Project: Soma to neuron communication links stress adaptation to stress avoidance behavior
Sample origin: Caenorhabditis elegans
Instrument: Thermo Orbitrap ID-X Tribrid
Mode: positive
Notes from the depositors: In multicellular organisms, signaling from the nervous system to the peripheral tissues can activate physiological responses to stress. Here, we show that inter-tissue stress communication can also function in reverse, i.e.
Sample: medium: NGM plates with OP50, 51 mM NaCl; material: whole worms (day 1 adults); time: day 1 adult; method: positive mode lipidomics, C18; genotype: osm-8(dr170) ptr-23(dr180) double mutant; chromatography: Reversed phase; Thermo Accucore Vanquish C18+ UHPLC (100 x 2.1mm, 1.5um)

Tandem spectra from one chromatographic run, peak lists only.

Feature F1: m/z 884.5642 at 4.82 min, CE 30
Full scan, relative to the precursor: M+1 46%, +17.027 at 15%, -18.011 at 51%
{"mz": [184.073,701.480], "intensity": [999,42]}

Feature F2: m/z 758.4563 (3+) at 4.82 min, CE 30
{"mz": [166.159,184.073,202.107,216.123,284.683,285.182,485.286,617.477,687.080,687.419,687.755,758.452,989.087,1126.628], "intensity": [92,999,167,400,74,89,79,106,144,100,88,288,93,88]}

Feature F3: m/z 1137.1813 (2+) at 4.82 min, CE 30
{"mz": [166.159,202.108,216.123,217.127,284.185,285.181,298.201,499.300,568.360,581.380,1030.625,1137.190,1138.693,1977.151], "intensity": [297,370,999,133,160,347,403,232,107,115,174,723,158,189]}

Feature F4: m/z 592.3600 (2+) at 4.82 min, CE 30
{"mz": [123.117,166.160,202.107,216.122,467.312,485.290,567.369,574.372,574.876,699.420,768.470,850.545,982.582,983.593], "intensity": [350,271,164,479,205,215,171,999,494,145,159,202,391,219]}

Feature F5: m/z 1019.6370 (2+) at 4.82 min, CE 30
{"mz": [166.159,184.170,298.200,440.474,589.353,763.527,1019.633], "intensity": [490,999,425,151,205,186,707]}

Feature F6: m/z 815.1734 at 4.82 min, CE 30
{"mz": [86.096,123.117,184.073,185.077,202.107,216.123,285.180], "intensity": [34,57,999,72,68,46,46]}

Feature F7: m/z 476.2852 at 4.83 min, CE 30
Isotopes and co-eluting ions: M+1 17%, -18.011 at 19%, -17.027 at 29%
{"mz": [59.060,88.112,102.127,306.331], "intensity": [999,802,697,546]}

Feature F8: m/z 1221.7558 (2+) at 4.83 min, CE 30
{"mz": [184.169,202.108,216.123,285.182,298.200,385.269,499.301,568.357,716.198,716.442,851.031,1221.749,2145.305], "intensity": [216,120,191,182,97,103,96,96,60,59,61,999,76]}

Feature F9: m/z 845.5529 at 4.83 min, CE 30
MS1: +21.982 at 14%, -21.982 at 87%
{"mz": [184.073,185.076], "intensity": [999,106]}

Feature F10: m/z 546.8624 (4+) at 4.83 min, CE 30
{"mz": [188.545,406.472,507.006,509.355,546.866,576.371,626.880,1137.489,2056.369], "intensity": [526,497,564,679,999,621,555,518,722]}

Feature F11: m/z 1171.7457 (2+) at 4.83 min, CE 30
{"mz": [166.159,184.170,202.107,216.122,285.182,298.202,385.270,499.302,923.593,1021.663,1065.191,1171.749,2159.318,2160.303], "intensity": [112,139,88,168,123,108,83,82,53,99,54,999,62,87]}

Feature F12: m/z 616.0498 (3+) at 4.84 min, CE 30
{"mz": [202.107,216.123,284.186,284.684,285.182,391.743,426.271,485.283,533.329,544.675,545.012,616.049,699.407,774.979], "intensity": [498,999,315,428,319,548,251,382,260,520,429,723,241,270]}

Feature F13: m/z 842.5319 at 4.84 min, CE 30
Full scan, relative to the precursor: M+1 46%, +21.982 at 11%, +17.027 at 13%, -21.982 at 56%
{"mz": [184.073,185.076,659.464], "intensity": [999,34,62]}

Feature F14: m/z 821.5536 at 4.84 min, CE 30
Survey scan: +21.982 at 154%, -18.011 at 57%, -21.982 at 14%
{"mz": [86.096,184.073,185.076,592.402,638.449,639.460], "intensity": [55,999,118,46,40,56]}

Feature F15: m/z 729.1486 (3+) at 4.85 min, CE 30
{"mz": [184.073,184.170,185.077,202.108,375.767,426.276,476.319,476.820,617.907,629.084,729.147,868.548,1151.735,1152.754], "intensity": [999,102,55,88,82,45,105,69,77,69,395,58,77,56]}

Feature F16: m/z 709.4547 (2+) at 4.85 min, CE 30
{"mz": [166.159,202.107,284.186,285.182,426.272,485.284,526.324,567.365,567.866,568.367,667.914,668.413,668.917,709.455], "intensity": [100,542,139,154,130,96,127,247,154,94,515,397,122,999]}

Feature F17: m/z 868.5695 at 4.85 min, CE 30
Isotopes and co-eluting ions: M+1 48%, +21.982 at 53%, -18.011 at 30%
{"mz": [184.073,685.478], "intensity": [999,101]}

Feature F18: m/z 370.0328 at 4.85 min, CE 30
{"mz": [88.112,143.094,228.904,347.254], "intensity": [999,672,429,387]}

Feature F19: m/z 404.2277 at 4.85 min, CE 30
{"mz": [88.112,101.737,102.128,111.081,131.594,260.539,318.653], "intensity": [999,368,467,406,403,367,400]}

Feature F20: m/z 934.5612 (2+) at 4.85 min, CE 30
{"mz": [166.159,184.073,216.123,285.182,298.201,299.206,437.482,581.383,604.993,726.947,864.558,872.527,1148.696], "intensity": [639,999,211,181,938,218,141,436,164,157,248,171,158]}

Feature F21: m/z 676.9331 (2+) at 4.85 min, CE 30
{"mz": [166.159,184.074,184.169,202.107,367.260,476.318,476.817,609.405,658.945,659.446,659.947,660.453,1151.730,1152.729], "intensity": [173,107,170,107,100,82,107,82,458,999,433,119,132,220]}

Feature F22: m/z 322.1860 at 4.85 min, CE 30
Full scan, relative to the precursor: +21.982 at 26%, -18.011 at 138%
{"mz": [65.235,245.697,319.219], "intensity": [999,789,904]}

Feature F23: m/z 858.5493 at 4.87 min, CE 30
{"mz": [184.073,675.460], "intensity": [999,63]}

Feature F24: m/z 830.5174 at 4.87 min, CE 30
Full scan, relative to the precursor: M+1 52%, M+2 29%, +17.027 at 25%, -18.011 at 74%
{"mz": [144.102,184.073,185.077,341.305,647.463], "intensity": [36,999,40,46,36]}

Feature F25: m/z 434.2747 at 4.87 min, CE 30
{"mz": [59.060,74.096,88.112,93.939,133.136,149.023,269.849,422.683], "intensity": [999,511,631,457,471,522,454,539]}

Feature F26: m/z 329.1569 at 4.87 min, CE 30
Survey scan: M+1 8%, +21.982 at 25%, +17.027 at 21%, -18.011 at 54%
{"mz": [123.042,183.063,246.279,255.123,329.158], "intensity": [383,359,349,415,999]}

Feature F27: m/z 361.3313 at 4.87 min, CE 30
{"mz": [59.060,80.094,97.065,99.044,113.060,119.948], "intensity": [999,329,321,348,448,313]}

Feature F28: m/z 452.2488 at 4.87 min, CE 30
{"mz": [59.060,121.089,123.117], "intensity": [999,673,753]}

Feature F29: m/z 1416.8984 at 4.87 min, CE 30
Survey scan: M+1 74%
{"mz": [166.160,202.108,284.185,285.180,342.121,485.287,567.377,568.360,650.438,1194.026,1296.599,1334.824,1335.840,1416.901], "intensity": [107,112,71,107,44,70,66,67,76,42,46,414,49,999]}

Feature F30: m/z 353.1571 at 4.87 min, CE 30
{"mz": [95.086,121.065,126.832,138.025,181.909,264.918,265.140,353.158], "intensity": [308,257,258,236,214,282,458,999]}

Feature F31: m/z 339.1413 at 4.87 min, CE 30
{"mz": [83.085,87.942,97.101,123.040,137.058,209.079,221.878,312.856,339.138], "intensity": [751,484,789,637,691,592,582,523,999]}

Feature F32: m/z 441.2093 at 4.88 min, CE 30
{"mz": [59.060,61.013,102.128,137.057,282.227,287.248,359.869,376.066], "intensity": [999,696,778,843,708,688,742,684]}

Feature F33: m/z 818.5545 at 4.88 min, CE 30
{"mz": [86.096,184.073], "intensity": [43,999]}

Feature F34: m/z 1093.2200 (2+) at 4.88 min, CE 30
{"mz": [166.159,167.549,184.169,202.107,285.183,347.668,385.270,472.220,768.461,901.593,974.000,1093.221], "intensity": [63,68,322,69,129,60,96,58,75,97,61,999]}

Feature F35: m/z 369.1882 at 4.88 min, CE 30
{"mz": [59.076,181.083,209.079,236.009], "intensity": [285,288,999,264]}

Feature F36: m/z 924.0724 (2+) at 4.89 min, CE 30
{"mz": [166.158,184.073,202.107,216.123,285.182,298.201,485.286,499.302,533.834,674.919,816.514,817.015,924.071,1548.941], "intensity": [279,254,434,911,471,528,205,209,190,258,237,195,999,202]}

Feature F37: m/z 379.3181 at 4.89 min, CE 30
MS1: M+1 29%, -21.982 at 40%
{"mz": [83.011,113.060,223.842,319.298,379.320], "intensity": [66,56,53,77,999]}

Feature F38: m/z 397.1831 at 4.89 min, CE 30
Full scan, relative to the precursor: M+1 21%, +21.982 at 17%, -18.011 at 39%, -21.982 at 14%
{"mz": [59.060,68.887,109.101,135.081,139.855,167.128,184.073,209.079,270.941], "intensity": [576,461,632,453,496,484,938,999,478]}

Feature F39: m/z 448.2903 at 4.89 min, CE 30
{"mz": [59.060,88.112,97.065,99.043,99.081,99.900,102.137], "intensity": [899,999,335,270,278,264,318]}

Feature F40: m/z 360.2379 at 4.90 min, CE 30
{"mz": [64.067,88.112,206.860,231.937,360.234], "intensity": [443,603,413,490,999]}

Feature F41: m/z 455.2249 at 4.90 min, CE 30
{"mz": [59.060,436.238], "intensity": [999,318]}

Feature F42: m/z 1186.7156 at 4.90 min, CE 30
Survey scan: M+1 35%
{"mz": [166.159,167.162,203.018,216.123,298.199,299.202,367.258,368.263,581.381,1147.723,1148.746,1149.734,1150.746,1186.717], "intensity": [445,117,64,201,113,73,118,66,63,83,999,200,287,157]}

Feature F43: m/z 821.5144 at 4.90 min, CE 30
{"mz": [86.096,184.073,185.076], "intensity": [42,999,95]}

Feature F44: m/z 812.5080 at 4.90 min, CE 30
{"mz": [86.096,184.073], "intensity": [42,999]}

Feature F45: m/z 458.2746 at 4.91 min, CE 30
{"mz": [59.060,63.962,79.886,123.042], "intensity": [999,272,294,389]}

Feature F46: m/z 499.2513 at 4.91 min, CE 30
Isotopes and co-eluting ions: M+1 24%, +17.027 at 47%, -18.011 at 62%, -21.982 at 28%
{"mz": [59.060,177.810,344.298,346.184], "intensity": [999,453,446,448]}

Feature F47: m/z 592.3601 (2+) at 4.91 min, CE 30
{"mz": [123.117,166.159,216.123,285.185,298.202,367.263,467.313,485.288,574.372,574.874,592.368,768.458,982.582,983.587], "intensity": [449,323,536,223,271,240,386,315,978,999,319,210,648,335]}

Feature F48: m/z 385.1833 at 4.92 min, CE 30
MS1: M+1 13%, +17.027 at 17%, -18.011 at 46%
{"mz": [57.895,59.060,88.112,97.065,109.065,123.041,184.073], "intensity": [512,724,868,667,697,999,613]}

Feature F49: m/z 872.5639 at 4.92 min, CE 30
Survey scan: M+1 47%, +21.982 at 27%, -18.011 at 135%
{"mz": [184.073], "intensity": [999]}

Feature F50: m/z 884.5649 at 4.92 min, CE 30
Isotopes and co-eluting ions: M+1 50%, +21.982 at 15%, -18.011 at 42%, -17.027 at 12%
{"mz": [125.000,184.073,655.439,701.475,884.568], "intensity": [36,999,36,63,39]}

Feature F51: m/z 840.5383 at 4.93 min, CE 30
{"mz": [184.073,185.076,657.446,840.527], "intensity": [999,39,45,30]}

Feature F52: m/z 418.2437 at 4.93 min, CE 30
{"mz": [59.927,88.112,102.129,133.075,408.403], "intensity": [541,999,582,821,679]}

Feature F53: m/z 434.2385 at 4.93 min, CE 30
{"mz": [59.061,74.096,88.112,97.065,146.055], "intensity": [484,575,999,652,433]}

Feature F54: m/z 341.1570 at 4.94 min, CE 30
{"mz": [183.061,209.079,211.094,213.914,341.154], "intensity": [429,813,504,495,999]}

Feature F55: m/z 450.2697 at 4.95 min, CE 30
{"mz": [54.975,59.060,60.081,84.054,88.112,94.005,97.065,184.183,341.306], "intensity": [290,982,999,311,821,321,333,371,682]}

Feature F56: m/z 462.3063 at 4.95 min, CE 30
{"mz": [59.060,88.112,102.128,109.977,210.211,253.220], "intensity": [466,999,807,519,529,479]}

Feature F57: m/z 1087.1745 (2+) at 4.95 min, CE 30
{"mz": [166.159,202.107,216.123,260.150,284.186,285.182,298.202,499.306,696.939,980.618,1087.177,1592.956,1876.150,1877.141], "intensity": [202,102,522,129,114,176,232,124,123,125,999,115,173,164]}

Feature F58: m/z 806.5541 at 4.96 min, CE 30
{"mz": [86.097,184.073,185.077], "intensity": [42,999,30]}

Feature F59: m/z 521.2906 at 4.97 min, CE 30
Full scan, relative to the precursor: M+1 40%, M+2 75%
{"mz": [59.060,120.058,123.117,485.315], "intensity": [495,999,248,988]}

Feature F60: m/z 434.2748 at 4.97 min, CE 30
{"mz": [88.112,149.023,162.955,349.897], "intensity": [999,555,480,508]}

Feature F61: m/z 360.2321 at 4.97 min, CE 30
{"mz": [59.060,73.937,88.112,99.044,225.975,323.708,360.232], "intensity": [27,23,54,24,18,24,999]}

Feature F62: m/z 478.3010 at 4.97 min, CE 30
{"mz": [59.060,88.112,95.858,244.127], "intensity": [59,999,34,37]}

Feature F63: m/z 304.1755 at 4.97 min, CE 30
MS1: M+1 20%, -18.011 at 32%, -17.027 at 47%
{"mz": [58.425,61.998,62.194,66.121,70.188,100.365,196.002,296.826], "intensity": [844,999,917,988,916,853,914,811]}

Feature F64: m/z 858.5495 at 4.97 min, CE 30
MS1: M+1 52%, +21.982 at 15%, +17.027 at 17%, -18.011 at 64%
{"mz": [184.073,185.077,675.461], "intensity": [999,31,60]}

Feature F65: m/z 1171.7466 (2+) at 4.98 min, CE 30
{"mz": [166.159,184.169,202.108,216.122,260.151,285.182,298.202,568.361,880.060,964.635,1065.714,1122.716,1171.752,1173.254], "intensity": [186,556,220,416,106,245,215,124,132,108,104,103,999,196]}

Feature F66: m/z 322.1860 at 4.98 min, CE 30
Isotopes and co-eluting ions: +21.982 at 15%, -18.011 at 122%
{"mz": [59.512,74.202,101.106,102.796,111.223,219.614], "intensity": [832,804,698,999,794,842]}

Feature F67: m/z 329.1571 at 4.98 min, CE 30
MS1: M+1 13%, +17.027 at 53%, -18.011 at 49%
{"mz": [60.407,79.916,111.760,183.861,329.158], "intensity": [534,646,546,617,999]}

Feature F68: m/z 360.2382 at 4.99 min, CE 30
{"mz": [60.890,88.112,92.902,97.065,108.103,324.278], "intensity": [396,999,510,466,430,467]}

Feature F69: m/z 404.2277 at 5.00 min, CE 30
{"mz": [52.515,84.586,88.112,97.065,104.293,124.683,184.826], "intensity": [303,295,999,417,359,312,347]}

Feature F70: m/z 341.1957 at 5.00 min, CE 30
{"mz": [71.086,75.989,97.065,123.080,136.840,209.079], "intensity": [729,603,999,694,583,743]}

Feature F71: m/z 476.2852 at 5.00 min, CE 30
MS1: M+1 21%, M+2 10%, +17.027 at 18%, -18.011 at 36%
{"mz": [59.060,69.976,88.112,98.056,123.117,368.287], "intensity": [493,467,999,407,496,461]}

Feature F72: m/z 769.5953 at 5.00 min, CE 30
{"mz": [86.096,184.073,185.077], "intensity": [35,999,103]}

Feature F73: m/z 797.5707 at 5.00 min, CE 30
{"mz": [86.096,184.073,185.077,462.269], "intensity": [35,999,60,64]}

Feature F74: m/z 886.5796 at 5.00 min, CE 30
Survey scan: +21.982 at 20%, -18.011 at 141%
{"mz": [101.062,123.117,139.964,184.073,184.170,185.077,200.108,202.108,258.171,285.179,364.000,630.533,799.502,838.033], "intensity": [34,91,32,999,97,79,30,45,122,37,34,35,74,39]}

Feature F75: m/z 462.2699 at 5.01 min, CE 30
{"mz": [59.061,88.112,97.064,99.045,102.128,106.987,175.887,293.956,329.775], "intensity": [573,999,435,428,509,395,396,390,428]}

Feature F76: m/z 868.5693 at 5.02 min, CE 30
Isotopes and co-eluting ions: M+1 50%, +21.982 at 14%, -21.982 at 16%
{"mz": [184.073,685.481,868.568], "intensity": [999,63,35]}

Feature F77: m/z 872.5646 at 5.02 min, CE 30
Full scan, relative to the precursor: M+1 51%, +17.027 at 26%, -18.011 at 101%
{"mz": [184.073,185.077,202.107,872.576], "intensity": [999,31,33,36]}

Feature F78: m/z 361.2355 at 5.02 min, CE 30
{"mz": [59.060,97.064,157.087,361.234], "intensity": [220,382,216,999]}

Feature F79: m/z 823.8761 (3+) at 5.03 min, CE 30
{"mz": [184.073,185.077,202.106,476.320,823.874,1143.228,1143.734], "intensity": [999,59,44,33,193,41,33]}

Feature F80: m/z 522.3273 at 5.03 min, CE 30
{"mz": [60.543,88.112,90.261], "intensity": [847,999,779]}

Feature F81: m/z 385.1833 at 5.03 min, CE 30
{"mz": [59.060,97.065,109.065,109.111,123.041,135.142,385.180], "intensity": [999,918,952,689,777,796,646]}

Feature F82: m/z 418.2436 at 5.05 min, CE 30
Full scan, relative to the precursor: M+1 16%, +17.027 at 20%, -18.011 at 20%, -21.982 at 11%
{"mz": [59.060,88.112,141.423,156.743,180.102,229.431,242.569], "intensity": [425,999,408,384,421,387,393]}

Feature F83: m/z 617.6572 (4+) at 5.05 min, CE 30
{"mz": [184.074,202.107,285.187,334.728,375.766,485.290,507.334,617.665,718.462,762.160,762.480,859.541,873.638,2397.321], "intensity": [342,389,292,434,356,205,246,999,278,252,289,241,200,190]}

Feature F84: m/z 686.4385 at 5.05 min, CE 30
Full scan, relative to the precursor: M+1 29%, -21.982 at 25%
{"mz": [115.887,121.065,163.111,180.114,184.073,190.190,234.116,341.308,545.427], "intensity": [289,426,562,310,848,290,264,368,999]}

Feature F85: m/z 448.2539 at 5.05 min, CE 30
{"mz": [67.910,77.264,88.112,102.127], "intensity": [156,145,999,177]}

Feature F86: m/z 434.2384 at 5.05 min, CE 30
{"mz": [88.112,149.023,159.065,161.817,248.733,345.784,416.022], "intensity": [999,545,302,277,316,316,337]}

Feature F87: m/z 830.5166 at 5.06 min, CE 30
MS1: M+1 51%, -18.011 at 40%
{"mz": [184.073,185.077,647.465], "intensity": [999,30,35]}

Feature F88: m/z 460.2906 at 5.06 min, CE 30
{"mz": [51.906,59.061,88.112,112.870,119.086,128.913,142.971], "intensity": [300,473,917,367,999,360,383]}

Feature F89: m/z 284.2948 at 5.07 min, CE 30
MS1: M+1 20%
{"mz": [144.780,284.295], "intensity": [95,999]}

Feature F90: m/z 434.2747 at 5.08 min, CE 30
{"mz": [59.060,67.879,74.096,88.112,125.064,129.889,140.010], "intensity": [724,425,639,999,440,399,455]}

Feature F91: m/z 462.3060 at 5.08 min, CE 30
{"mz": [88.112,102.127,123.080,131.342,132.746,164.230,200.302,243.550], "intensity": [999,624,372,331,309,255,295,284]}
